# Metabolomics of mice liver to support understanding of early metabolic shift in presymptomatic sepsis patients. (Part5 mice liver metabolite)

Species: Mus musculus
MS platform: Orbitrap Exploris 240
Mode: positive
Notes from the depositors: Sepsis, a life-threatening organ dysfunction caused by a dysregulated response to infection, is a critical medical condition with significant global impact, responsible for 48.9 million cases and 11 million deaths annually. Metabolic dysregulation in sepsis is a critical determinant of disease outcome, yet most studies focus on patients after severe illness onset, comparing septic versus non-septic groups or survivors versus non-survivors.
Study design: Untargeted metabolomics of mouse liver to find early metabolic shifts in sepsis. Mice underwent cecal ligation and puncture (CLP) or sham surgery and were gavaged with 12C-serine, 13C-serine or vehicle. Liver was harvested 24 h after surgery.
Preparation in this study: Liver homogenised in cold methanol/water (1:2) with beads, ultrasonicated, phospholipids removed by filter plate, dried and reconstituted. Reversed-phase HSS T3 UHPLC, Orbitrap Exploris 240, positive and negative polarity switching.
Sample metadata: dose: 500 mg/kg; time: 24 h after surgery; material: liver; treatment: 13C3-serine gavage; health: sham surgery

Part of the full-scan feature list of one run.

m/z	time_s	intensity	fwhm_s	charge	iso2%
332.182	307	1.3e5	3	-	-
331.234	307	1.1e5	3	-	-
246.206	307	1.0e5	3	-	-
86.096	308	9.0e5	3	-	-
401.214	308	2.9e5	3	1	-
508.288	308	2.2e5	3	-	-
430.230	308	1.8e5	2	-	-
302.135	308	1.8e5	3	-	-
347.229	308	1.2e5	3	-	-
342.127	308	1.1e5	3	-	-
320.145	308	9.3e4	3	-	-
320.170	309	4.5e5	3	-	-
221.642	309	2.5e5	3	-	-
264.873	309	1.6e5	27	-	-
588.310	309	1.5e5	3	-	-
173.078	309	1.5e5	5	-	-
348.070	309	1.2e5	3	-	-
168.123	309	1.2e5	9	-	-
409.219	309	1.1e5	4	-	-
133.086	309	1.1e5	11	-	-
187.144	309	9.8e4	4	-	-
89.060	309	5.8e5	10	1	-
346.091	309	4.6e5	3	-	-
280.129	309	2.6e5	3	-	-
258.145	309	1.2e5	3	-	-
318.166	310	1.4e5	3	-	-
291.049	311	5.2e5	3	-	-
159.028	311	3.1e5	3	-	-
253.093	311	2.9e5	2	-	-
292.169	311	2.6e5	3	-	-
499.288	311	2.0e5	2	-	-
293.113	311	1.7e5	3	-	-
114.055	311	1.5e5	4	-	-
332.145	311	1.3e5	3	-	-
138.043	311	1.2e5	3	-	-
371.685	311	1.1e5	3	-	-
487.299	312	1.2e6	3	1	-
253.118	312	4.8e5	3	-	-
243.183	312	4.6e5	3	-	-
166.050	312	4.2e5	3	-	-
236.128	312	2.8e5	9	1	-
271.092	312	2.3e5	3	-	-
90.055	312	2.3e5	3	-	-
485.359	312	2.0e5	3	-	-
595.783	312	1.5e5	3	-	-
334.690	312	1.5e5	3	-	-
332.042	312	1.2e5	3	-	-
430.277	312	1.0e5	3	-	-
345.214	312	1.0e5	3	-	-
400.201	312	1.1e6	3	2	-
99.044	312	2.8e5	3	-	-
308.159	312	1.8e5	3	-	-
452.617	312	1.4e5	3	-	-
387.271	312	1.1e5	3	-	-
556.309	313	6.0e5	3	-	-
244.191	313	3.8e5	3	-	-
388.219	313	2.8e5	3	-	-
535.218	313	2.7e5	3	-	-
539.941	313	1.8e5	5	3	-
310.140	314	9.5e5	3	-	-
292.129	314	1.5e5	2	-	-
86.096	314	8.0e5	3	-	-
331.234	314	1.3e5	3	-	-
510.770	314	9.7e4	3	-	-
152.057	315	1.1e6	3	-	-
72.081	315	5.3e5	3	-	-
211.105	315	4.0e5	3	-	-
823.921	315	3.1e5	3	2	-
268.104	315	2.7e5	3	-	-
239.648	315	1.6e5	2	-	-
290.086	315	1.5e5	3	-	-
548.804	315	9.7e4	3	2	-
272.190	315	9.6e4	2	-	-
127.050	315	9.6e4	3	-	-
288.144	316	7.0e5	3	1	-
415.719	316	2.8e5	3	2	-
553.298	316	2.5e5	2	-	-
283.129	316	2.1e5	3	-	-
219.134	316	5.2e5	3	-	-
260.160	316	2.6e5	3	-	-
165.031	316	2.4e5	8	-	-
282.143	316	1.2e5	3	-	-
171.113	316	1.1e5	3	-	-
413.138	317	9.3e5	3	1	-
462.220	317	1.5e5	2	-	-
283.176	317	9.7e4	3	-	-
240.144	317	9.6e4	7	-	-
578.628	318	9.9e5	3	3	-
392.203	318	2.9e5	3	3	-
346.197	318	2.9e5	3	-	-
260.197	318	1.4e5	3	-	-
120.081	318	1.2e5	3	-	-
867.438	318	1.2e5	3	2	-
131.070	318	1.1e5	15	-	-
431.225	318	1.0e5	3	-	-
118.086	319	9.5e5	3	-	-
533.235	319	3.6e5	3	1	-
132.102	319	3.4e5	3	-	-
387.272	319	1.6e5	3	-	-
132.958	319	9.9e5	61	-	-
